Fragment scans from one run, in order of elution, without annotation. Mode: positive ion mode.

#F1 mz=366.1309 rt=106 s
112.9902:770 129.0594:377 194.9121:803 205.0809:590 238.8487:541 239.8557:737 267.9731:508 281.1174:688 290.8477:475 301.0715:999 319.1090:721 321.9168:901 323.7013:672 325.3219:590

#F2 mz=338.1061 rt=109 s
106.1450:298 163.0215:158 183.0955:262 185.9288:231 195.0898:238 229.9059:195 289.3457:195 295.2017:317 297.9128:207 300.1603:177 313.2094:183 336.1805:231 336.3191:262 338.1095:999

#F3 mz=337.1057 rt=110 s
126.9853:153 164.8768:146 200.0021:153 221.8714:153 225.1117:143 244.1625:167 268.9873:202 270.9200:139 273.0108:153 308.9305:157 311.2102:226 312.1467:150 317.2061:139 337.1078:999

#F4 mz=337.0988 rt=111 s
143.1063:655 157.1193:573 164.0779:802 180.1023:753 186.9861:835 188.0873:638 216.1661:704 225.1147:622 246.0665:655 255.7384:606 294.2349:999 319.1517:638 321.1674:638 321.2351:704

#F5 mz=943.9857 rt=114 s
474.3026:114 489.8506:84 662.9539:153 757.0150:198 824.9150:130 832.7020:53 943.9891:999

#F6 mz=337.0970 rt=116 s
111.0081:824 119.0720:456 178.8944:701 184.1879:456 223.0976:999 225.1465:473 276.2068:543 276.7496:946 296.1704:981 297.1371:719 298.3563:508 313.1991:473 314.1367:526 335.1908:772

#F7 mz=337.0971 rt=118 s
148.9529:794 215.8998:681 223.1332:999 285.1126:500 285.1395:250 295.1368:931 298.0675:953 335.1851:794

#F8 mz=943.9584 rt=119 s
163.0775:788 341.7063:158 387.8545:788 583.8792:683 599.9895:683 668.6750:815 694.8660:946 707.8431:394 717.9719:394 783.8962:657 893.6708:999

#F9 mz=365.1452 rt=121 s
179.1049:250 204.0847:472 223.0889:541 245.9512:139 264.3302:597 271.1071:514 285.0995:458 290.9566:999 329.9480:777 347.3034:583 352.9231:500 354.9001:750 358.4409:361 362.3933:208

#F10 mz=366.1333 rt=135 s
152.9510:564 164.9202:516 198.0618:661 213.0723:677 231.1963:999 250.0411:580 301.2095:532 301.7036:693 313.2763:822 319.0448:532 319.6637:789 320.1549:661 325.1635:661 354.2811:806

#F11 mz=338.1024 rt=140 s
111.0836:517 151.0126:400 183.0579:418 205.2405:409 215.0147:363 225.1087:436 227.8704:372 249.8461:354 319.2832:390 323.1142:372 335.7064:418 335.9544:300 336.2208:409 338.1046:999

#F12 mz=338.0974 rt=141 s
143.0800:562 151.9361:645 203.0450:957 228.9201:500 272.0840:291 291.1564:728 297.1781:749 313.1178:271 315.8815:999 336.0527:728

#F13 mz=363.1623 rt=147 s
164.0778:612 195.0704:856 201.0533:958 203.1587:999 206.0395:816 264.1162:714 274.0113:938 283.1063:918 285.1225:591 323.6688:979 329.0622:489 332.7044:652 345.2546:489 353.1880:999

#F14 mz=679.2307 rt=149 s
213.0985:302 291.0920:234 319.0200:345 337.0958:999 365.1334:450 367.0071:395 380.9320:284 399.9575:265 445.0624:290 449.0814:240 547.0526:247 598.9611:240 676.3240:271 677.2819:259

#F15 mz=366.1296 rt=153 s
82.0244:754 88.9178:717 145.0200:735 189.8193:999 210.0186:679 230.1628:867 240.9422:584 247.0543:679 249.1202:584 285.0390:604 301.7318:849 314.0735:283 346.2545:396

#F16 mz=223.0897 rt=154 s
79.8755:217 86.9320:61 97.9890:182 137.0574:74 159.9789:182 170.0798:195 191.0689:113 207.0976:195 207.1412:217 221.0748:321 223.0934:999

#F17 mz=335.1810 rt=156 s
105.0324:682 149.0670:999 194.0626:901 195.0175:975 204.9809:950 205.1092:829 211.9668:901 223.0974:804 315.1532:975 333.0965:829 333.2927:682 335.1852:975

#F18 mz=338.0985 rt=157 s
171.9092:649 199.0686:599 210.9336:337 223.0914:462 227.0898:462 233.0369:537 245.1430:550 259.0943:537 308.1192:475 313.1847:550 319.9911:475 324.9304:312 336.2169:512 338.1032:999

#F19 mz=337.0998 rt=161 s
157.0893:999 166.0289:963 169.9188:749 191.0137:838 209.0445:642 218.1222:909 223.1034:624 224.1004:624 260.1912:571 269.8333:749 305.1534:999 306.9361:553 335.1668:606 335.2318:874

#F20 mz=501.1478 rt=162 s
149.0088:521 229.1068:869 235.1015:673 265.7814:847 291.1191:608 292.8911:977 356.0027:695 391.0831:803 394.2066:999 443.3340:782 469.7231:934 494.2299:912 499.1492:587 499.2470:955

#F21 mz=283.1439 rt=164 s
115.0708:511 137.0991:333 140.0111:523 188.0516:618 240.0126:464 241.0745:274 251.0964:428 254.7777:404 266.1448:392 281.1299:999

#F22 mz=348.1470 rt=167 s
111.0373:411 125.0614:386 141.0705:361 153.0592:798 154.0623:655 155.0404:445 155.0676:353 182.1217:361 185.0808:999 186.0834:462 202.0846:395 231.1205:420 233.1127:353 242.1975:369

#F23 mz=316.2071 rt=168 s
102.0928:713 105.0386:749 106.9710:535 112.0401:927 125.0616:749 149.0628:999 167.0717:856 192.0743:767 197.0743:589 210.0969:909 263.0984:713 264.0872:963 264.9127:624 288.1013:660

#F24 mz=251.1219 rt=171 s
107.0842:124 122.9891:101 193.0630:144 210.1049:171 217.0786:194 227.0749:114 234.9429:114 247.0414:94 249.1168:158 251.1251:999

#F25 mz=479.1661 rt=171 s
137.0573:371 150.0261:342 179.0701:342 194.0510:535 199.0631:428 209.0809:792 221.0480:357 227.0887:450 228.1023:357 248.0592:342 265.0941:335 281.1028:999 295.1539:342 457.9739:350

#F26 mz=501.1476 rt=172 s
111.1192:677 137.0526:645 140.9856:693 181.0490:661 202.1441:709 203.0365:629 270.9329:661 283.1522:757 341.1361:693 366.1077:741 399.0902:918 441.6677:645 453.1310:999 498.2202:709

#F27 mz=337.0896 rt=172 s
84.9870:745 110.0330:618 135.9596:872 197.1189:999 227.1378:926 233.1585:600 243.0534:926 271.0738:926 281.1105:945 296.3210:745 299.1474:636 313.2094:781 333.7762:600 335.1837:636

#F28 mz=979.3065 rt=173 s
257.9743:432 264.0289:459 276.9680:432 348.1379:360 368.0220:468 370.2092:423 429.1341:459 471.1996:387 501.1563:999 502.1560:666 503.1543:531 596.1440:396 603.2112:495 737.2017:396

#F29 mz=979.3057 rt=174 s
135.0468:204 191.0329:237 245.0682:232 246.0538:232 251.1217:208 283.0560:246 501.1573:999 502.1708:232 527.0994:232 574.1996:223 663.2200:208 737.2353:208 737.7097:241 887.6887:265

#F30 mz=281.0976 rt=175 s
107.0841:764 116.0657:676 122.0637:617 157.0219:602 161.1388:602 183.1008:661 202.0450:617 204.0757:587 209.0815:734 217.1561:617 221.0834:719 223.0944:999 253.2488:705 259.0526:852

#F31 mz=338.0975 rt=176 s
74.9569:999 88.9438:639 160.0416:819 174.1240:803 191.7929:770 210.2346:819 229.0947:868 281.1205:770 305.1254:672 313.1917:688 314.0658:688 321.1028:803 323.1748:737 330.1570:655

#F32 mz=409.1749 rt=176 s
123.0796:731 132.1025:671 156.0583:805 204.2153:597 211.0870:895 249.0132:582 331.0585:716 339.1211:865 365.1413:582 373.2179:865 389.2199:656 394.2741:686 407.1586:716 407.2349:999

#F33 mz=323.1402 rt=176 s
95.0850:316 134.9636:433 141.0755:441 214.1371:383 240.2350:258 248.1220:375 281.0373:258 303.1888:458 304.0801:458 304.1599:233 321.1174:408 321.1798:400 321.2012:366 323.1404:999

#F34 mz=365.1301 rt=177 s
167.0692:793 184.1123:999 199.9149:967 215.1665:634 231.9627:666 235.1016:698 264.9581:761 286.1621:666 299.0787:650 299.1235:603 299.1889:603 300.0639:888 331.1888:650 363.1435:603

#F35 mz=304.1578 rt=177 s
128.0732:646 144.0818:646 147.0305:573 166.0674:632 166.8172:999 239.0241:734 261.0525:602 261.1200:749 265.0132:617 270.0591:822 271.1330:676 279.0588:661 286.0712:573 297.1714:690

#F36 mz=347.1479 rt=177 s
164.0779:813 165.0661:762 209.0820:847 215.1081:830 215.1431:830 216.1398:830 247.1260:745 250.0916:847 251.1188:728 265.0488:898 275.0965:745 283.1065:948 327.1570:999 328.1749:881

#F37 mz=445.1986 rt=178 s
99.9591:333 143.0849:296 149.0963:278 156.1006:314 160.0802:351 167.0846:284 176.0784:296 227.0390:271 237.1538:321 247.1353:259 265.1454:999 299.0993:290 362.1429:265 442.9070:265

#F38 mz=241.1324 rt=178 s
105.0304:694 138.9864:541 155.1422:639 163.0775:749 183.0605:624 183.0983:541 188.0163:583 189.0904:680 189.1259:527 190.0742:777 197.1330:555 213.0550:597 221.1132:513 239.1220:999

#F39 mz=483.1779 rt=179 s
177.0517:386 181.0560:999 223.0946:386 239.0857:421 241.1335:412 249.1105:394 251.1219:394 265.1298:430 267.0876:473 275.0932:430 283.1601:394 350.0830:386 475.1396:508 481.2896:421

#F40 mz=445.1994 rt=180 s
111.0438:200 147.0788:193 156.0956:231 160.0820:193 169.0223:175 175.0762:207 187.1151:186 247.1315:260 264.9807:172 265.1422:999 408.1953:196 435.7441:179 443.1708:179 443.6864:193

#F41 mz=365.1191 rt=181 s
111.8548:654 124.0487:672 181.0866:706 193.0880:947 210.1193:689 236.0975:654 248.9158:999 249.0571:775 261.2776:689 301.1406:706 310.2157:827 318.2420:809 335.1232:740 345.1328:740

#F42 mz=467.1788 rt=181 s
132.9066:980 169.0844:722 207.1410:833 217.1006:888 251.0872:980 275.0634:740 276.0976:888 281.1340:999 313.1286:814 316.0869:722 333.0931:851 371.0907:722 409.1489:925 415.1168:758

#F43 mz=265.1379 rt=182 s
76.0325:297 116.0636:276 187.1112:406 193.0907:286 199.0378:260 204.9098:270 207.0993:614 239.0732:281 244.0816:276 249.1139:999 251.0871:453 253.1729:297 263.1602:416 265.1393:630

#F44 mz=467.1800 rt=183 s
207.1068:796 261.8539:999 271.1691:728 283.1471:711 284.2027:711 287.1327:694 303.0918:728 305.1362:931 307.1037:711 310.1352:711 328.1173:762 330.1394:694 464.2012:864 465.2567:728

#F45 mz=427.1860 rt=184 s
120.0819:789 123.0841:999 124.9949:701 142.9826:859 163.0522:648 173.0622:894 184.0765:719 247.1449:859 265.1383:876 316.1402:648 325.0995:806 395.2154:859 425.1468:719 425.2183:736

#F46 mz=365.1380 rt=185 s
131.0774:138 179.0036:120 254.0718:129 258.0096:153 263.0921:138 271.2608:120 305.1292:112 325.1245:182 331.1346:115 333.2204:132 335.9034:147 347.1213:115 349.2085:206 365.1384:999

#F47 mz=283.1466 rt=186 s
125.0576:191 131.0841:153 132.9479:146 165.0838:181 167.1411:167 174.2134:205 179.0354:178 190.9917:146 226.1670:174 257.2594:164 265.1430:153 267.1558:178 281.1333:251 283.1507:999

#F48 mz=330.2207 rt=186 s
107.0481:645 142.1103:314 145.0639:297 149.0947:331 197.1161:297 203.1188:348 215.1313:342 230.0689:297 246.9006:308 253.0796:303 277.1137:303 299.0510:394 311.1346:285 330.2242:999

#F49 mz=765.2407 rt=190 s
127.0794:806 283.1430:693 291.0307:725 397.1600:677 411.0066:886 475.1218:789 477.1978:838 536.1396:725 562.1730:789 584.3309:999 604.2147:773 651.3358:773 659.1920:741 762.2474:886

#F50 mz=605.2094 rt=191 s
151.0443:195 174.0190:200 265.1036:191 321.1742:191 351.1896:217 365.1411:308 379.1159:209 415.1935:195 419.1611:191 480.1807:252 561.1918:221 584.3260:204 603.2169:569 605.2162:999

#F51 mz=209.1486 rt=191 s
98.9071:606 99.0477:999 103.8770:639 105.0405:934 109.0996:590 145.1108:819 149.1010:622 163.1053:590 184.9638:835 185.9857:802 191.0659:639 191.1016:737 207.0734:704 207.1048:835

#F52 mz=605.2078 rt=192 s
207.0979:262 333.1438:212 337.1007:222 353.1618:283 354.2136:222 466.2613:267 475.2000:207 504.1508:247 550.3346:232 562.9379:293 586.4644:252 595.7990:227 602.7126:434 603.2042:999

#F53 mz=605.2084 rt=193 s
200.0866:321 211.8974:349 289.2477:433 295.1573:328 307.1559:335 308.1543:412 370.1941:405 429.3199:419 530.3170:475 555.6566:328 574.1523:398 602.2147:538 602.7220:328 603.1989:999

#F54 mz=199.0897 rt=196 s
99.0459:782 113.0939:594 114.0867:522 126.9585:637 127.0303:999 139.0498:580 140.0434:652 155.0725:782 155.1051:551 158.0000:811 178.0755:782 182.2349:768 186.0973:970 193.1268:637

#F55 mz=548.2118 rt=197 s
109.0333:500 127.0886:510 143.8932:543 221.1311:489 267.1496:521 283.1469:478 308.1511:478 337.1085:999 351.0820:575 437.2498:532 453.1486:467 507.9797:478 516.1994:489 545.1965:803

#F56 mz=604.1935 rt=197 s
169.1338:723 265.1457:539 269.0594:578 285.1532:644 307.1492:999 323.1432:815 343.0987:762 360.9624:604 456.1703:565 474.2120:591 501.9686:591 553.8288:788 573.2137:578 601.6341:565

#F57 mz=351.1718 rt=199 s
151.0420:230 235.0772:203 237.1048:219 240.1362:219 249.2142:224 283.0127:214 297.1440:224 312.2241:203 328.1100:326 331.1118:219 332.2147:278 349.1212:224 349.1624:369 351.1757:999

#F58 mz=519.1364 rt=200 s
78.0063:999 193.0603:789 200.0585:719 251.1314:771 254.0098:754 265.1493:876 277.1371:824 306.0895:736 339.1115:736 357.1492:736 411.2411:719 500.1505:824 516.1312:911 516.2081:701

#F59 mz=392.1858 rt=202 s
161.0794:176 167.0334:322 173.0728:187 190.0716:180 190.1046:201 206.9379:204 215.8007:176 219.0937:190 250.1548:173 260.1489:999 285.0827:214 291.1943:173 293.1096:169 377.2704:245

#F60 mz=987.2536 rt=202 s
181.0574:293 260.1435:293 339.0628:346 344.0986:306 409.2259:306 439.1456:400 440.1597:306 488.1698:426 505.1325:999 506.1357:480 526.6298:353 607.1831:380 731.1951:313 769.2161:340

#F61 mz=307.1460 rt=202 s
93.0735:591 127.0438:494 164.0806:559 165.0995:580 175.0817:569 176.0680:752 177.0439:644 178.0490:623 181.0574:505 221.1519:644 222.0674:483 276.0913:483 289.1397:462 305.1410:999

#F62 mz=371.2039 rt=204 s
137.0598:305 149.0552:285 149.1378:350 151.1107:305 165.1353:331 179.0650:298 209.1501:850 211.1596:311 305.0009:363 343.1026:285 352.0974:331 353.2037:292 369.1946:804 369.2234:999

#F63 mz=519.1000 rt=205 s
98.9746:999 135.1210:709 154.0806:645 195.0206:773 267.1568:612 323.1468:612 423.1198:709 481.3162:612 485.2980:773 491.3720:838 498.4964:838 504.1605:677 516.1835:838 517.1227:661

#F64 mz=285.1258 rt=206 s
107.1007:568 127.9043:603 156.0757:689 175.0789:603 181.1268:568 197.0688:689 202.1358:982 207.1038:999 219.2172:551 249.1891:568 272.2845:637 276.0117:620 283.1502:741 283.2404:792

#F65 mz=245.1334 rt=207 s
93.0715:304 101.0625:225 125.0956:220 143.0992:230 172.0973:235 173.1014:186 177.0967:230 198.0395:284 214.0934:211 217.0889:196 227.1249:343 235.0040:274 243.1001:225 245.1357:999

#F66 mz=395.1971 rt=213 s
114.1206:165 167.0615:310 177.0941:145 193.0825:134 200.0782:155 207.0781:138 209.0475:158 225.0192:158 249.1828:169 266.1484:155 333.0750:172 379.1822:158 393.1877:441 395.2029:999

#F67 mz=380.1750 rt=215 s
123.0444:224 135.0423:229 171.0936:251 186.1000:215 211.0945:381 224.0411:215 234.1171:202 248.1393:999 249.1407:291 250.1512:229 259.0498:206 265.1818:220 316.0164:202 329.1312:251

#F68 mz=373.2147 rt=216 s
93.0255:409 109.1005:362 135.1136:349 160.1300:342 175.1570:362 191.1323:389 203.2297:315 205.0810:315 209.1542:999 211.1701:818 212.1802:329 240.0809:322 269.0463:342 329.1024:396

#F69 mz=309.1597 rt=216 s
111.0439:163 155.1051:117 163.0395:142 166.9279:123 181.0493:111 197.0857:114 203.1956:130 209.7562:142 211.0756:148 238.0714:111 249.1893:136 289.1397:123 307.1515:999 307.2120:120

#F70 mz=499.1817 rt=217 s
137.0641:824 150.0918:662 181.0436:999 224.1122:594 249.0917:662 271.1032:594 289.1121:594 339.1244:662 351.1374:783 396.1650:743 402.1615:729 454.1186:662 482.0492:567 493.2789:999

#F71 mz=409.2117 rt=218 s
153.0888:637 165.0710:603 206.0795:810 219.1021:637 237.1536:896 261.0265:896 261.2452:758 262.1209:706 291.1258:792 372.1609:810 375.2736:655 393.1718:603 407.1541:999 407.2060:741

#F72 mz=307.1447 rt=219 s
111.0394:929 127.0794:841 143.0704:999 149.1010:859 179.1098:806 205.1205:911 209.1480:754 220.1019:771 221.1011:894 225.0697:876 278.3308:876 289.1628:754 290.1722:894 305.1433:894

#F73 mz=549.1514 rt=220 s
201.0111:204 220.0401:234 265.0228:221 269.1309:191 305.1013:200 305.1408:204 307.1559:191 311.1804:204 316.0161:217 331.1344:191 337.0204:204 461.1399:213 495.8819:238 549.1548:999

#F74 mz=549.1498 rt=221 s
134.0357:117 178.0754:119 223.1749:109 233.0796:117 245.1058:150 307.1601:104 337.1032:208 391.2053:127 398.0930:150 420.1034:109 420.1401:171 439.0033:150 444.0973:125 549.1571:999

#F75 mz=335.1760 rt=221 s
103.0531:999 121.1069:842 152.9806:929 167.0718:771 178.0940:824 215.1489:683 225.1476:736 235.1321:789 261.0492:736 263.1792:754 265.9990:911 282.1862:718 326.7666:789 327.1265:806

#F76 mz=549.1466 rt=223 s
220.2290:103 233.0813:182 248.1312:101 267.1557:89 288.1890:91 308.0563:85 337.1016:134 338.1758:91 339.1182:95 475.1783:105 482.1804:97 527.0262:87 544.2071:93 549.1534:999

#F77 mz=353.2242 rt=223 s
151.1177:352 172.9835:460 227.0838:417 243.1123:374 259.1712:388 297.1917:367 310.0892:359 330.9785:417 334.1399:410 347.3027:367 351.0553:374 351.1812:532 351.2165:769 353.2260:999

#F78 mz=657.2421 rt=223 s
127.0077:249 181.0506:999 209.1596:278 279.1334:318 291.0953:234 297.1403:234 305.1289:253 325.0955:303 343.1013:756 344.1049:298 369.2141:249 402.1256:298 504.1328:244 645.3204:249

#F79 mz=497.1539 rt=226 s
151.0374:999 152.0391:342 185.0735:592 207.0438:388 225.1029:421 233.0818:526 281.1597:368 289.1396:335 313.0880:920 352.1830:427 379.2173:434 400.6508:368 495.2657:493 495.2816:427

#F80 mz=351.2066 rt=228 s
91.0530:504 121.1136:392 131.0797:467 169.0820:374 178.8625:402 212.1294:420 238.9535:523 309.1476:458 329.3299:458 332.2330:383 337.3277:383 349.1268:420 349.1686:999 349.3277:374

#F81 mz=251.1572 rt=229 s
97.0630:588 98.9764:749 109.0934:558 115.9564:661 151.1250:675 163.0392:602 177.1256:558 191.1071:558 208.1705:573 231.1357:602 237.1229:955 247.0819:558 249.0824:646 249.1460:999

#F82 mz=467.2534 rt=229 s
180.0647:324 190.2030:331 197.0881:365 239.0300:358 305.1810:289 309.1716:317 311.1696:289 366.0885:331 393.0968:317 393.2112:310 423.1967:310 437.2490:358 448.2270:455 465.2397:999

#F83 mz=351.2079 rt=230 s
117.1166:43 123.0817:75 155.0701:43 181.1239:43 213.1216:46 241.1085:43 254.2125:49 272.1463:44 316.2069:44 320.0479:43 336.0306:42 342.0482:43 349.1969:58 351.2128:999

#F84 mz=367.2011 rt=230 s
125.0971:163 207.1036:170 234.0283:215 243.1060:170 251.1264:396 265.1295:174 265.8851:215 290.8100:163 308.1714:185 309.1660:281 319.6991:159 361.1848:167 365.1374:999 365.1854:418

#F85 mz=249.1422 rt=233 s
99.0439:240 128.0732:234 131.0500:247 136.0618:278 197.1219:259 204.0760:253 204.0987:266 211.9786:202 212.0656:221 212.1554:215 247.0353:221 247.0822:196 247.1390:285 249.1434:999

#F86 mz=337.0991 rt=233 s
98.0559:156 99.0835:205 129.0572:160 179.0675:156 190.0742:173 228.1320:193 250.1514:173 262.1406:209 278.0922:189 281.1341:156 303.2027:177 326.1158:180 335.1123:169 335.1798:999

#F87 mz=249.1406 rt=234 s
106.0774:684 131.0500:789 136.9292:981 183.0391:631 183.0875:946 191.0661:701 191.1046:701 193.0051:859 193.0880:999 203.0622:666 220.0491:841 230.1355:981 233.0830:911 247.1290:684

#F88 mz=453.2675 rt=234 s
105.0366:612 147.0836:513 171.0389:396 209.7647:450 241.0872:396 254.0638:414 261.1426:405 279.1267:423 296.2047:396 326.9574:423 334.0857:405 389.2592:396 450.2507:468 451.2609:999

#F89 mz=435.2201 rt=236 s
123.0399:642 137.0247:642 147.0522:670 187.1876:799 246.1445:713 251.9332:813 272.0744:770 295.1405:727 309.1194:642 352.2239:670 399.2000:670 399.3251:799 403.1324:927 417.2703:999

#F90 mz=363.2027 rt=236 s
101.0565:401 127.9426:392 128.9193:437 130.0630:428 165.0661:419 229.0648:482 236.0823:437 249.1483:937 251.1298:428 296.2560:401 307.1804:740 308.0740:437 328.1461:500 363.2072:999

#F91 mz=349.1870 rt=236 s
137.0997:706 190.0221:792 217.1563:792 226.2659:861 263.1437:879 287.1596:844 289.1225:775 292.1390:741 294.2144:706 299.0581:723 332.2800:775 341.1363:706 344.2202:792 347.2214:999

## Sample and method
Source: Homo sapiens
Acquired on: maXis
Method: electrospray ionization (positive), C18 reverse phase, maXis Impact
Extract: ethanol-water (1:1)
Clinical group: healthy
Material: skin swab
Study: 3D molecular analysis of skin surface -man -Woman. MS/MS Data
